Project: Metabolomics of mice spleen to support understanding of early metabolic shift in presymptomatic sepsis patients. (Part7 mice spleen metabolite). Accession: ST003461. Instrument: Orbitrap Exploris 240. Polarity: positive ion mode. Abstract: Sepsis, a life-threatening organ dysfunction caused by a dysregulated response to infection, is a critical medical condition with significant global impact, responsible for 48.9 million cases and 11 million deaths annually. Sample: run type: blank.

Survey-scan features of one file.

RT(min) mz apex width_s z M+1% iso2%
1.34 160.961 1.7e4 16 - - -
1.34 383.801 1.5e4 13 - - -
1.35 90.948 8.2e4 40 - - -
1.35 136.953 8.2e4 34 - - -
1.35 164.948 6.5e4 44 - - -
1.35 420.788 1.6e4 30 - - -
1.36 262.878 3.9e4 74 - - -
1.37 158.962 1.2e5 6 - - -
1.37 246.862 1.1e5 6 - - -
1.37 72.961 9.3e4 29 - - -
1.37 467.801 9.0e4 13 - - -
1.37 322.879 8.8e4 208 - - -
1.37 314.314 5.1e4 53 - - -
1.39 85.028 2.5e5 3 - - -
1.39 134.961 1.9e5 26 - - -
1.39 281.899 1.5e5 12 - - -
1.39 115.963 1.4e5 265 - - -
1.39 159.946 9.3e4 16 - - -
1.39 116.962 8.3e4 5 - - -
1.39 464.825 7.4e4 13 - - -
1.39 75.969 6.7e4 8 - - -
1.39 74.953 5.7e4 16 - - -
1.40 68.130 2.1e5 3 - - -
1.40 66.116 1.9e5 3 - - -
1.40 282.883 1.6e5 218 - - -
1.40 193.151 1.3e5 3 - - -
1.40 66.115 1.3e5 3 - - -
1.40 445.798 6.6e4 8 - - -
1.40 73.028 6.2e4 5 - - -
1.40 481.725 6.0e4 16 - - -
1.41 252.897 1.1e5 29 - - -
1.41 146.938 9.1e4 39 - - -
1.41 72.937 8.4e4 220 - - -
1.41 505.830 7.3e4 18 - - -
1.41 175.988 7.0e4 65 - - -
1.41 159.113 5.0e4 409 - - -
1.41 145.930 4.8e4 5 - - -
1.42 84.044 2.7e5 5 - - -
1.42 118.943 1.9e5 39 - - -
1.42 389.808 5.7e4 5 - - -
1.44 398.805 2.8e4 38 - - -
1.45 439.785 2.8e4 12 - - -
1.45 481.838 2.3e4 8 - - -
1.47 252.144 9.1e4 5 - - -
1.50 582.658 1.8e4 5 - - -
1.51 99.964 2.5e4 28 - - -
1.53 90.948 8.1e4 26 - - -
1.53 70.048 2.4e4 34 - - -
1.54 149.023 2.1e4 244 - - -
1.55 252.144 3.2e5 2 - - -
1.55 176.972 2.8e5 230 - - -
1.55 177.956 2.4e5 32 - - -
1.55 163.940 2.3e5 17 - - -
1.55 480.836 1.9e5 4 - - -
1.55 484.828 1.8e5 153 - - -
1.55 463.808 1.4e5 28 - - -
1.55 470.812 1.3e5 4 - - -
1.55 460.830 1.1e5 9 - - -
1.55 482.835 1.1e5 5 - - -
1.55 112.051 8.4e4 3 - - -
1.55 481.818 8.4e4 4 - - -
1.55 164.948 8.3e4 171 - - -
1.55 488.822 7.5e4 4 - - -
1.55 181.951 7.3e4 9 - - -
1.55 180.967 7.1e4 7 - - -
1.55 461.830 6.2e4 10 - - -
1.55 309.870 5.1e4 3 - - -
1.55 94.065 5.1e4 4 - - -
1.55 279.884 4.9e4 4 - - -
1.55 478.839 4.8e4 4 - - -
1.55 294.884 4.5e4 28 - - -
1.55 98.980 3.9e4 153 - - -
1.55 479.854 3.9e4 8 - - -
1.55 160.961 3.7e4 3 - - -
1.55 158.977 3.5e4 8 - - -
1.55 408.787 3.3e4 4 - - -
1.55 471.796 3.3e4 4 - - -
1.55 178.956 3.2e4 9 - - -
1.55 276.873 3.1e4 21 - - -
1.55 487.838 3.0e4 4 - - -
1.55 465.806 2.8e4 8 - - -
1.55 152.972 2.8e4 10 - - -
1.55 486.830 2.8e4 6 - - -
1.55 280.891 2.7e4 10 - - -
1.55 483.817 2.7e4 5 - - -
1.55 509.720 2.6e4 18 - - -
1.55 461.811 2.5e4 5 - - -
1.55 135.945 2.4e4 8 - - -
1.55 401.802 2.2e4 66 - - -
1.55 420.810 2.2e4 9 - - -
1.55 308.887 2.2e4 4 - - -
1.55 425.814 2.2e4 6 - - -
1.55 402.799 2.1e4 29 - - -
1.55 275.889 2.1e4 40 - - -
1.55 293.899 2.1e4 27 - - -
1.55 274.858 1.9e4 7 - - -
1.55 71.049 1.8e4 149 - - -
1.55 468.817 1.6e4 8 - - -
1.55 250.901 1.6e4 11 - - -
1.55 309.900 1.5e4 7 - - -
1.55 157.122 1.5e4 17 - - -
1.56 172.992 1.6e5 28 - - -
1.56 144.997 4.7e4 23 - - -
1.56 154.982 4.0e4 28 - - -
1.56 184.073 2.6e4 7 - - -
1.56 161.096 2.4e4 244 - - -
1.56 144.013 2.0e4 22 - - -
1.56 76.039 1.6e4 166 - - -
1.56 127.050 1.6e4 12 - - -
1.56 171.996 1.6e4 27 - - -
1.58 243.123 1.9e4 160 - - -
1.58 75.055 1.7e4 33 - - -
1.58 158.118 1.5e4 89 - - -
1.59 103.050 5.3e4 13 - - -
1.60 84.044 2.7e5 25 - - -
1.64 136.986 5.3e4 196 - - -
1.64 284.884 1.8e4 26 - - -
1.64 155.082 1.5e4 36 - - -
1.66 155.107 1.7e4 171 - - -
1.67 227.201 1.7e4 167 - - -
1.70 316.797 1.5e4 17 - - -
1.71 174.076 1.6e4 149 - - -
1.71 101.096 1.5e4 15 - - -
1.72 266.873 3.5e4 212 - - -
1.77 677.335 3.6e4 35 1 31 -
1.77 399.804 2.2e4 63 - - -
1.78 213.185 1.6e4 170 - - -
1.80 163.964 1.5e4 26 - - -
1.82 145.954 3.4e4 212 - - -
1.83 205.086 1.8e4 42 - - -
1.85 200.201 1.7e4 64 - - -
1.85 85.065 1.6e4 104 - - -
1.86 254.139 4.0e4 13 - - -
1.87 149.961 4.8e4 43 - - -
1.87 466.818 3.0e4 33 - - -
1.87 203.223 2.8e4 157 - - -
1.87 173.029 1.7e4 23 - - -
1.87 167.972 1.6e4 15 - - -
1.88 431.818 1.2e5 30 1 19 19
1.88 485.811 7.6e4 55 - - -
1.88 178.123 2.3e4 10 - - -
1.88 224.147 2.3e4 10 - - -
1.88 279.055 2.0e4 7 - - -
1.88 566.718 1.8e4 53 - - -
1.88 495.797 1.7e4 23 - - -
1.88 145.967 1.6e4 62 - - -
1.89 159.013 1.0e5 43 - - -
1.89 173.961 4.6e4 56 - - -
1.89 429.824 3.3e4 20 - - -
1.89 258.901 2.7e4 49 - - -
1.89 102.972 2.5e4 20 - - -
1.89 93.055 2.4e4 21 - - -
1.89 430.823 1.9e4 24 - - -
1.89 283.175 1.5e4 34 - - -
1.90 225.126 3.9e4 11 - - -
1.90 190.988 2.1e4 47 - - -
1.90 426.798 1.8e4 12 - - -
1.90 130.965 1.8e4 38 - - -
1.90 123.117 1.6e4 156 - - -
1.92 167.091 3.3e5 18 1 8 -
1.92 132.958 3.1e5 41 - - -
1.92 84.044 2.5e5 4 - - -
1.92 114.066 6.1e4 37 - - -
1.92 163.977 4.2e4 24 - - -
1.92 131.961 2.2e4 23 - - -
1.92 165.055 2.0e4 10 - - -
1.92 253.860 2.0e4 153 - - -
1.92 486.829 1.9e4 23 - - -
1.92 324.053 1.8e4 11 - - -
1.92 115.087 1.7e4 50 - - -
1.93 75.044 5.0e4 14 - - -
1.93 322.916 4.4e4 42 - - -
1.93 88.968 3.4e4 30 - - -
1.93 119.070 3.4e4 14 - - -
1.93 267.232 1.7e4 167 - - -
1.93 141.091 1.7e4 162 - - -
1.93 89.079 1.6e4 145 - - -
1.94 184.118 2.3e4 15 - - -
1.94 277.881 2.0e4 23 - - -
1.95 150.969 1.8e5 47 - - -
1.95 189.073 1.5e5 15 - - -
1.95 130.963 1.9e4 26 - - -
1.96 146.118 1.3e5 18 1 9 -
1.96 104.963 8.1e4 60 - - -
1.96 149.081 3.0e4 20 - - -
1.96 236.072 1.5e4 116 - - -
1.98 103.979 2.5e4 40 - - -
1.98 289.237 1.6e4 45 - - -
2.00 136.076 2.4e4 244 - - -
2.00 267.896 1.7e4 81 - - -
2.01 122.974 1.5e4 48 - - -
2.04 366.798 2.1e4 165 - - -
2.05 265.253 1.8e4 143 - - -
2.06 172.133 1.7e4 168 - - -
2.09 185.154 1.5e4 99 - - -
2.11 195.113 1.5e4 169 - - -
2.12 84.044 2.4e5 116 - - -
2.18 97.966 5.1e4 124 - - -
2.18 133.974 2.9e4 166 - - -
2.20 306.895 2.5e4 152 - - -
2.21 88.968 2.2e4 17 - - -
2.22 120.982 1.6e4 5 - - -
2.24 141.959 1.2e5 7 - - -
2.24 159.969 5.5e4 6 - - -
2.24 113.964 3.9e4 7 - - -
2.25 144.013 1.7e4 120 - - -
2.26 185.185 4.8e4 5 - - -
2.44 389.808 1.5e4 111 - - -
2.45 205.086 1.5e4 118 - - -
2.48 152.107 3.5e4 41 - - -
2.49 155.082 1.5e4 32 - - -
2.53 139.965 3.6e4 169 - - -
2.53 131.975 2.0e4 171 - - -
2.56 88.968 1.6e4 5 - - -
2.61 88.968 1.6e4 28 - - -
2.63 478.840 1.6e4 39 - - -
2.63 456.833 1.6e4 61 - - -
2.66 161.133 1.6e4 128 - - -
2.69 137.970 8.3e4 200 - - -
2.70 263.889 2.7e5 306 - - -
2.70 130.965 1.5e4 8 - - -
2.83 489.806 1.6e4 90 - - -
2.84 471.795 2.2e4 52 - - -
2.84 263.876 1.9e4 153 - - -
2.88 88.112 1.7e4 19 - - -
2.91 250.901 1.5e4 72 - - -
2.93 192.159 3.2e4 5 - - -
2.96 103.075 1.5e4 125 - - -
2.98 364.797 1.6e4 137 - - -
2.98 188.129 1.5e4 104 - - -
3.04 437.814 1.5e4 140 - - -
3.11 354.769 1.6e4 124 - - -
3.14 335.819 1.5e4 117 - - -
3.26 258.251 2.5e4 225 - - -
3.34 235.894 2.4e4 130 - - -
3.35 107.974 5.4e4 121 - - -
3.35 93.980 2.8e4 143 - - -
3.35 176.000 2.5e4 125 - - -
3.36 599.661 1.6e4 114 - - -
3.38 318.792 7.3e4 218 - - -
3.40 266.912 2.3e4 220 - - -
3.42 74.096 2.2e5 37 - - -
3.46 426.798 1.6e4 119 - - -
3.49 349.811 2.1e4 171 - - -
3.51 136.953 8.0e4 126 - - -
3.53 90.964 2.3e4 149 - - -
3.53 264.891 2.0e4 155 - - -
3.54 217.884 3.0e4 112 - - -
3.56 267.884 2.0e4 39 - - -
3.58 483.817 1.5e4 102 - - -
3.59 264.873 3.3e5 321 - - -
3.59 336.803 6.0e4 155 - - -
3.61 152.972 2.1e4 56 - - -
3.70 87.968 5.5e4 243 - - -
3.70 265.875 2.3e4 148 - - -
3.71 464.722 6.5e4 147 1 16 -
3.71 261.894 3.7e4 204 - - -
3.72 582.658 2.2e4 139 - - -
3.75 178.956 1.9e4 90 - - -
3.76 262.877 4.5e4 157 - - -
3.76 283.900 2.8e4 244 - - -
3.76 467.746 2.1e4 153 - - -
3.77 495.796 1.6e4 80 - - -
3.80 361.794 1.6e4 115 - - -
3.81 117.954 1.5e4 5 - - -
3.82 462.727 1.9e4 168 - - -
3.92 420.788 2.1e4 188 - - -
4.01 487.944 4.5e4 6 - - -
4.01 159.946 4.2e4 111 - - -
4.01 221.113 3.5e4 6 - - -
4.01 240.094 2.7e4 5 - - -
4.01 157.122 1.5e4 47 - - -
4.01 222.098 1.5e4 5 - - -
4.02 242.089 4.2e5 5 1 9 12
4.02 134.961 8.9e4 119 - - -
4.02 477.391 7.5e4 3 - - -
4.02 287.087 6.5e4 5 - - -
4.02 360.025 6.3e4 5 - - -
4.02 359.041 6.1e4 6 - - -
4.02 164.147 6.0e4 5 - - -
4.02 382.239 5.3e4 3 - - -
4.02 337.242 5.1e4 3 - - -
4.02 383.247 4.4e4 3 - - -
4.02 273.108 3.7e4 4 - - -
4.02 259.092 3.4e4 5 - - -
4.02 483.172 3.0e4 3 - - -
4.02 283.093 2.3e4 5 - - -
4.02 361.041 2.2e4 4 - - -
4.02 264.071 1.9e4 5 - - -
4.02 342.015 1.8e4 4 - - -
4.02 246.085 1.6e4 4 - - -
4.03 476.385 3.5e4 3 - - -
4.03 117.946 2.2e4 136 - - -
4.03 71.973 2.1e4 182 - - -
4.03 260.100 1.9e4 5 - - -
4.03 410.002 1.6e4 3 - - -
4.03 471.972 1.5e4 4 - - -
4.05 241.083 5.8e4 6 - - -
4.06 140.152 1.6e5 5 - - -
4.06 458.942 2.9e4 5 - - -
4.07 94.147 9.2e4 5 - - -
4.07 160.961 1.9e4 53 - - -
4.08 139.146 2.0e4 5 - - -
4.08 93.140 1.5e4 4 - - -
4.11 252.144 9.6e4 22 1 13 -
4.11 293.899 1.7e4 142 - - -
4.12 346.009 2.2e4 28 - - -
4.12 135.945 1.6e4 75 - - -
4.13 96.982 5.9e4 45 - - -
4.13 180.967 3.4e4 14 - - -
4.14 99.964 1.5e4 9 - - -
4.16 466.818 2.9e4 47 - - -
4.16 583.745 2.1e4 41 - - -
4.17 162.956 2.5e5 117 - - -
4.17 163.940 1.1e5 120 - - -
4.17 181.951 3.7e4 119 - - -
4.17 279.884 2.7e4 16 - - -
4.17 104.951 2.0e4 36 - - -
4.18 94.065 5.4e4 8 - - -
4.18 294.908 4.2e4 34 - - -
4.18 463.808 3.5e4 14 - - -
4.18 97.966 3.4e4 16 - - -
4.19 484.828 1.4e5 32 1 18 11
4.19 90.971 1.3e5 191 - - -
4.19 462.825 1.2e5 20 - - -
4.19 363.790 8.0e4 87 - - -
4.19 365.790 1.6e4 21 - - -
4.19 200.201 1.6e4 21 - - -
4.19 111.117 1.5e4 167 - - -
4.19 486.812 1.5e4 15 - - -
4.20 470.812 1.0e5 19 - - -
4.20 467.801 8.3e4 45 - - -
4.20 487.838 3.0e4 16 - - -
4.20 92.996 2.6e4 143 - - -
4.20 471.795 2.6e4 14 - - -
4.20 214.107 2.1e4 8 - - -
4.20 75.055 2.0e4 60 - - -
4.20 566.719 1.9e4 15 - - -
4.20 365.105 1.8e4 4 - - -
4.20 437.814 1.6e4 15 - - -
4.22 257.247 1.3e5 303 - - -
4.22 480.836 4.5e4 19 - - -
4.22 482.834 4.4e4 14 - - -
4.22 240.123 2.4e4 13 - - -
4.22 77.965 2.3e4 128 - - -
4.22 154.982 2.0e4 13 - - -
4.22 489.806 2.0e4 18 - - -
4.22 97.101 2.0e4 169 - - -
4.22 468.818 1.9e4 11 - - -
4.22 445.798 1.9e4 15 - - -
4.22 308.887 1.8e4 16 - - -
4.22 483.817 1.7e4 49 - - -
4.22 439.785 1.6e4 13 - - -
4.22 141.066 1.6e4 77 - - -
4.22 167.972 1.6e4 10 - - -
4.22 274.858 1.5e4 108 - - -
4.23 309.870 2.8e4 21 - - -
4.23 85.065 2.1e4 41 - - -
4.24 119.959 1.6e5 132 - - -
4.24 330.337 3.4e4 221 - - -
4.24 138.981 2.3e4 159 - - -
4.24 236.149 2.2e4 7 - - -
4.24 495.796 1.9e4 16 - - -
4.24 383.801 1.8e4 37 - - -
4.24 433.819 1.7e4 7 - - -
4.25 74.096 4.2e5 36 1 5 -
4.25 381.800 6.2e4 76 - - -
4.25 460.830 3.6e4 18 - - -
4.25 127.073 2.3e4 11 - - -
4.25 130.965 1.9e4 39 - - -
4.25 505.831 1.8e4 32 - - -
4.25 328.321 1.7e4 92 - - -
4.25 71.049 1.7e4 9 - - -
4.25 449.791 1.7e4 15 - - -
4.25 512.823 1.6e4 9 - - -
4.26 313.310 1.6e5 336 - - -
4.26 254.139 1.1e5 6 1 17 -
4.26 103.050 1.1e5 13 - - -
4.26 295.891 6.6e4 86 - - -
4.26 488.822 5.2e4 12 - - -
4.26 102.972 4.2e4 15 - - -
4.26 255.098 2.2e4 8 - - -
4.26 465.806 2.1e4 21 - - -
4.26 143.107 1.6e4 154 - - -
4.27 118.966 1.8e5 41 - - -
4.27 125.032 3.2e4 10 - - -
4.27 120.058 2.6e4 3 - - -
4.27 426.798 2.1e4 20 - - -
4.27 115.087 1.9e4 55 - - -
4.27 89.079 1.6e4 14 - - -
4.27 146.982 1.5e4 9 - - -
4.29 137.046 8.6e4 4 - - -
4.29 165.055 3.6e4 7 - - -
4.29 271.871 2.6e4 85 - - -
4.29 272.258 1.9e4 64 - - -
4.29 167.082 1.8e4 63 - - -
4.29 142.086 1.7e4 39 - - -
4.30 148.977 1.9e5 84 - - -
4.30 279.055 4.5e4 6 - - -
4.30 277.881 3.3e4 65 - - -
